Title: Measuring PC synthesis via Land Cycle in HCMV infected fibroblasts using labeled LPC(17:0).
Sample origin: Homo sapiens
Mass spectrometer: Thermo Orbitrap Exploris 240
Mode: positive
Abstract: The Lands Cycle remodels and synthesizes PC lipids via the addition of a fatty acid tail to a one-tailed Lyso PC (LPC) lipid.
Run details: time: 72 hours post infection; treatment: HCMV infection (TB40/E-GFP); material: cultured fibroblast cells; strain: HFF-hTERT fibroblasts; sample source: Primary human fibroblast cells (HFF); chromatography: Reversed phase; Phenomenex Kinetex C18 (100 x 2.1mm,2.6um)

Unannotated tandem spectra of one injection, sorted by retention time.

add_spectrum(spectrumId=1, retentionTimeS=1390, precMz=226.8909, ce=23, mz=[58.9672, 64.0940, 65.9212, 90.0979, 109.0289, 121.0158, 121.9147, 170.0562, 197.8045, 226.8904], int=[38, 44, 42, 42, 45, 44, 41, 42, 41, 100])

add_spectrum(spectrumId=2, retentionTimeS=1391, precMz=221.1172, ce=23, mz=[72.9453, 90.9767, 110.9232, 118.8809, 140.8678, 202.0896, 221.1173], int=[5, 27, 6, 6, 7, 10, 100])

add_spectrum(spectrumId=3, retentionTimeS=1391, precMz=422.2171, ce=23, mz=[152.0237, 223.2571, 269.8148, 298.8781], int=[87, 100, 82, 76])

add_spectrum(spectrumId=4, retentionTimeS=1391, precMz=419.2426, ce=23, mz=[88.9781, 228.9603, 254.2874, 290.8927], int=[100, 80, 77, 83])

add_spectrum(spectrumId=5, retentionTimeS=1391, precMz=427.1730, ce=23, mz=[50.9753, 182.8437, 188.9239, 333.3421, 427.1708], int=[16, 17, 16, 17, 100])

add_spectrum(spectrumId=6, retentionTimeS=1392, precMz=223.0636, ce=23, mz=[105.0692, 202.0780, 203.0808, 223.0632], int=[17, 100, 18, 89])

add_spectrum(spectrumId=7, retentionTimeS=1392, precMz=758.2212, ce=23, mz=[202.0775, 221.0846, 239.0953, 281.0510, 299.0616, 355.0700, 359.0285, 415.0366, 429.0882, 503.1080], int=[26, 17, 15, 25, 100, 50, 37, 38, 57, 49])

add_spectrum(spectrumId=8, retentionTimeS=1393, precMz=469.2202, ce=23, mz=[70.0568, 202.0778, 203.0843, 217.9543, 270.0118, 469.2182], int=[14, 100, 21, 16, 18, 77])

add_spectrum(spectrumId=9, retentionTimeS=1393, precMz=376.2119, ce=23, mz=[94.8621, 202.0776, 226.9500, 228.9660], int=[17, 100, 15, 19])

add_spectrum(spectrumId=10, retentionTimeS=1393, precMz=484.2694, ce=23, mz=[58.9939, 71.8957, 202.0776, 467.3569], int=[24, 19, 100, 21])

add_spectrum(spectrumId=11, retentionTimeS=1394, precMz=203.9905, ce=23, mz=[83.9357, 88.9784, 174.8306, 202.0775, 203.9908], int=[14, 17, 16, 85, 100])

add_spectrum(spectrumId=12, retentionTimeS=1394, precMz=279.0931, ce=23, mz=[51.9694, 161.9097, 164.1356, 202.0781, 203.0815, 215.2013, 242.9233, 279.0933], int=[8, 9, 8, 35, 8, 10, 8, 100])

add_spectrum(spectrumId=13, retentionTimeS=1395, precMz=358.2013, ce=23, mz=[54.8604, 61.8401, 63.2953, 64.6217, 77.4374, 88.7183, 294.5910], int=[100, 90, 82, 100, 95, 95, 84])

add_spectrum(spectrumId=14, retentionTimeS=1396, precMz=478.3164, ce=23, mz=[85.9820, 102.8554, 121.8773, 228.9649, 271.0264, 304.8517, 472.2501], int=[59, 73, 65, 100, 62, 72, 71])

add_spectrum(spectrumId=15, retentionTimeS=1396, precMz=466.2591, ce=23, mz=[56.0778, 66.0141, 282.7629, 350.9485], int=[59, 76, 70, 100])

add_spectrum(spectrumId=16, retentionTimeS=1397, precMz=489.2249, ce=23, mz=[65.0307, 77.1018, 89.0606, 125.9780, 132.9193, 140.1606, 418.9958, 489.2242], int=[4, 5, 5, 5, 6, 5, 5, 100])

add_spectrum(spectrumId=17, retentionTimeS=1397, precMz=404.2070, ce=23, mz=[133.1276, 230.2712, 298.7386, 322.8151], int=[81, 89, 100, 94])

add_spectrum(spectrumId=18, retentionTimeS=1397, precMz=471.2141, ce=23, mz=[92.8649, 95.9506, 154.9605, 203.0851, 228.9722, 240.8837, 292.7315, 333.7991, 355.0392, 471.2132], int=[18, 23, 17, 100, 16, 19, 21, 19, 19, 95])

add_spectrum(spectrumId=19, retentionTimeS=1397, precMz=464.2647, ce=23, mz=[54.7605, 60.8537, 94.3357, 153.5632, 164.6933, 173.1722, 191.5818, 196.8857, 220.3978, 352.2090], int=[92, 90, 83, 80, 91, 100, 88, 92, 98, 98])

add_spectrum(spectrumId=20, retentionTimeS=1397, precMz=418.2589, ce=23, mz=[73.0033, 219.1847, 228.9682, 259.9357, 317.8973, 369.6858, 409.7108], int=[91, 83, 99, 90, 100, 96, 87])

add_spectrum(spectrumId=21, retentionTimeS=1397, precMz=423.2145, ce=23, mz=[202.0895, 228.9661, 287.9179, 289.8387, 423.2137], int=[10, 13, 6, 6, 100])

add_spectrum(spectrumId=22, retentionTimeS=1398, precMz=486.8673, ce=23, mz=[93.5343, 105.3691, 116.4959, 131.4142, 140.8032, 327.8529, 345.4911], int=[99, 93, 92, 100, 82, 89, 87])

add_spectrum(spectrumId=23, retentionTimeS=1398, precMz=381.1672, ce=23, mz=[74.9626, 141.9474, 201.0690, 202.0897, 340.8244, 381.1671], int=[5, 6, 6, 10, 6, 100])

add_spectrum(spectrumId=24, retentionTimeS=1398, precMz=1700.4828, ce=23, mz=[259.6694], int=[100])

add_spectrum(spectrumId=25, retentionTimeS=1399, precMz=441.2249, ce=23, mz=[83.0222, 88.9783, 98.1064, 186.9223, 200.0089, 202.0659, 209.9162, 234.2065, 354.2338, 441.2242], int=[3, 3, 3, 3, 3, 6, 3, 3, 4, 100])

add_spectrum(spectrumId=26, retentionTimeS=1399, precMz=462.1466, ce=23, mz=[90.0068, 118.8966, 157.9573, 202.0896, 387.9235, 401.7331, 403.7092], int=[53, 51, 55, 100, 53, 56, 51])

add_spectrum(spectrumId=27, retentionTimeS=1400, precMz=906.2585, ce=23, mz=[202.0896, 228.9578, 228.9725, 355.0706, 429.0894, 527.7574], int=[65, 84, 94, 94, 100, 43])

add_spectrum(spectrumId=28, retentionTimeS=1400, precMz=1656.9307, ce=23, mz=[356.1390, 400.5997, 406.2194, 517.1127, 644.4758], int=[98, 89, 96, 87, 100])

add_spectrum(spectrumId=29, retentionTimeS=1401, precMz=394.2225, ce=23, mz=[67.0536, 160.9559, 228.9666, 333.3782], int=[86, 90, 100, 88])

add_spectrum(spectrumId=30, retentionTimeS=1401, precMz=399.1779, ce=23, mz=[194.0293, 218.8871, 228.9615, 299.1913, 299.9906, 399.1776], int=[2, 2, 3, 2, 2, 100])

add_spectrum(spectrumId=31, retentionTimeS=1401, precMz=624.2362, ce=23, mz=[158.8282, 184.2018, 228.9682, 294.9884, 558.0808], int=[56, 49, 100, 43, 52])

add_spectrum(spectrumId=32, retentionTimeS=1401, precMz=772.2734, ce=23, mz=[80.9483, 90.0670, 94.0473, 124.9491, 149.0825, 167.0553, 287.6939, 472.3124, 543.1956, 611.4034], int=[100, 73, 82, 69, 64, 69, 72, 76, 82, 81])

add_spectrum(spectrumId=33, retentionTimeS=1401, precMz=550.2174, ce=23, mz=[197.8723, 294.2672, 327.7209, 457.3870, 541.9004], int=[76, 89, 85, 100, 88])

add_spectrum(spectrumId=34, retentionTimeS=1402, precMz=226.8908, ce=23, mz=[95.9170, 184.8173, 207.9414, 226.8907], int=[82, 93, 97, 100])

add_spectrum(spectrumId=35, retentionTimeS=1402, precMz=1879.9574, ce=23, mz=[202.0893, 228.9640, 241.7636, 357.7277, 759.8962, 1212.6365, 1265.9469, 1494.6719], int=[100, 90, 57, 57, 61, 58, 64, 61])

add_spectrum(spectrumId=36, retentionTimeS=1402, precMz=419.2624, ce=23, mz=[81.9855, 110.8539, 193.7945, 228.9660], int=[99, 92, 97, 100])

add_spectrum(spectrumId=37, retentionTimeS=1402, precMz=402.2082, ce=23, mz=[224.9799, 286.9441, 360.7768, 375.6618], int=[93, 90, 100, 88])

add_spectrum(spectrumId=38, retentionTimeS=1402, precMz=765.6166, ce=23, mz=[80.9479, 228.9689, 584.3527, 674.9539], int=[81, 100, 71, 70])

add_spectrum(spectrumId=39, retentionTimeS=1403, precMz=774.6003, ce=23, mz=[81.2913, 102.7744, 107.9672, 184.0734], int=[85, 100, 99, 100])

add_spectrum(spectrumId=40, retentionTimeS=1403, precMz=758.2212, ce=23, mz=[167.0554, 225.0434, 239.0956, 281.0509, 299.0617, 355.0704, 359.0280, 415.0365, 429.0880, 503.1069], int=[14, 13, 21, 34, 100, 38, 35, 33, 52, 58])

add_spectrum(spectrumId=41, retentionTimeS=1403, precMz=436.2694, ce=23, mz=[72.0359, 88.9782, 125.9169, 272.8503, 314.7444, 351.3038, 408.0498], int=[92, 100, 85, 99, 97, 92, 100])

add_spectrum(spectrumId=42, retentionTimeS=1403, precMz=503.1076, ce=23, mz=[61.0106, 65.0977, 92.9384, 123.9854, 183.8364, 242.2379, 253.7381, 281.0509, 299.0613, 415.0377], int=[34, 35, 36, 34, 33, 34, 34, 52, 100, 95])

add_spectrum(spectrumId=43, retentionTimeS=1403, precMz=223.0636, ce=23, mz=[140.9941, 223.0637], int=[13, 100])

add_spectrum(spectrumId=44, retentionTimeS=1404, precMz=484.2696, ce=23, mz=[53.0223, 62.0603, 263.1326, 306.3388, 356.8673, 484.2760], int=[66, 68, 58, 66, 57, 100])

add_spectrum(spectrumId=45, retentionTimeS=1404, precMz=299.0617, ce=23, mz=[55.9960, 69.9784, 80.0546, 202.0895, 241.1706, 299.0618], int=[46, 45, 43, 100, 48, 57])

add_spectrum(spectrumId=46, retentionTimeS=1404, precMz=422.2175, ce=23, mz=[134.8928, 302.1145, 311.9084, 367.1439, 368.0481, 395.4489, 405.4818], int=[100, 75, 82, 100, 93, 91, 78])

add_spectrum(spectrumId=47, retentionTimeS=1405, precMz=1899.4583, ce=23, mz=[160.3268, 170.5651, 170.8107, 173.0752, 194.6539, 303.7037, 356.9734, 426.4465, 618.2802, 1009.5891], int=[73, 78, 68, 69, 67, 86, 75, 77, 78, 100])

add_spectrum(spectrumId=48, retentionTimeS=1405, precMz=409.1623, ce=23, mz=[53.9087, 61.0086, 88.9783, 203.0859, 409.1628], int=[19, 19, 18, 100, 64])

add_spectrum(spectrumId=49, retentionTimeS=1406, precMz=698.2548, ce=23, mz=[73.9605, 106.9751, 107.0241, 221.0841, 295.1049, 369.1218, 564.0491], int=[74, 78, 74, 75, 100, 83, 73])

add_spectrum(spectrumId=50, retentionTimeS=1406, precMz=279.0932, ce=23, mz=[50.1279, 50.1880, 75.8383, 76.4442, 86.1400, 116.6553, 132.4096, 146.4857, 150.8004, 279.0937], int=[10, 10, 9, 10, 10, 9, 9, 10, 11, 100])

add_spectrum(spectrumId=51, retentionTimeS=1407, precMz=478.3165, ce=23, mz=[69.0653, 88.9782, 166.2021, 336.1099], int=[96, 100, 94, 94])

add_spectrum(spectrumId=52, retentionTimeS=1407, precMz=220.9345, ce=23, mz=[62.0575, 84.9319, 90.9765], int=[18, 18, 100])

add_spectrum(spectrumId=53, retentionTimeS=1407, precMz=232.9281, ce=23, mz=[53.5325, 54.6795, 79.1260, 88.7004, 187.6892], int=[95, 95, 100, 100, 88])

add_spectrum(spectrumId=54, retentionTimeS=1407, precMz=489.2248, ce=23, mz=[102.9859, 184.9759, 195.9715, 228.9669, 278.0885, 399.1033, 434.8433, 489.2252], int=[5, 4, 5, 6, 5, 5, 6, 100])

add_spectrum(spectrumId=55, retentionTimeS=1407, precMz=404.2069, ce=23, mz=[78.0264, 78.0389, 89.8723, 105.1151, 120.0080, 228.9702, 326.8154, 384.3591], int=[66, 66, 69, 77, 72, 79, 75, 100])

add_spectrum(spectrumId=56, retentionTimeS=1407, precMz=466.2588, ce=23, mz=[56.9705, 228.9592, 228.9736, 329.9992, 416.7895], int=[57, 100, 100, 59, 67])

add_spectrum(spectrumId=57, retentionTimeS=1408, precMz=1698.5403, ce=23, mz=[158.7014, 193.1908, 202.0781, 212.0340, 329.1394, 419.4449, 509.5479, 624.0952, 633.7585, 1465.5750], int=[17, 17, 100, 17, 16, 17, 16, 18, 14, 15])

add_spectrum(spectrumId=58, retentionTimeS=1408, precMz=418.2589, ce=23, mz=[88.9784, 202.0779, 286.1500, 290.8902], int=[20, 100, 18, 20])

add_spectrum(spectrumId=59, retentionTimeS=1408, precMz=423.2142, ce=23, mz=[85.8930, 88.0402, 96.0644, 202.0775, 203.0818, 228.9615, 371.1305, 423.2142], int=[7, 7, 6, 43, 6, 7, 6, 100])

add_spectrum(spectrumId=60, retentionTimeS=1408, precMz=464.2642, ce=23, mz=[58.9209, 74.9899, 76.8879, 118.1467, 130.1671, 148.9756, 169.9975, 202.0780, 228.9696, 261.8560], int=[16, 15, 15, 15, 15, 15, 15, 100, 25, 15])
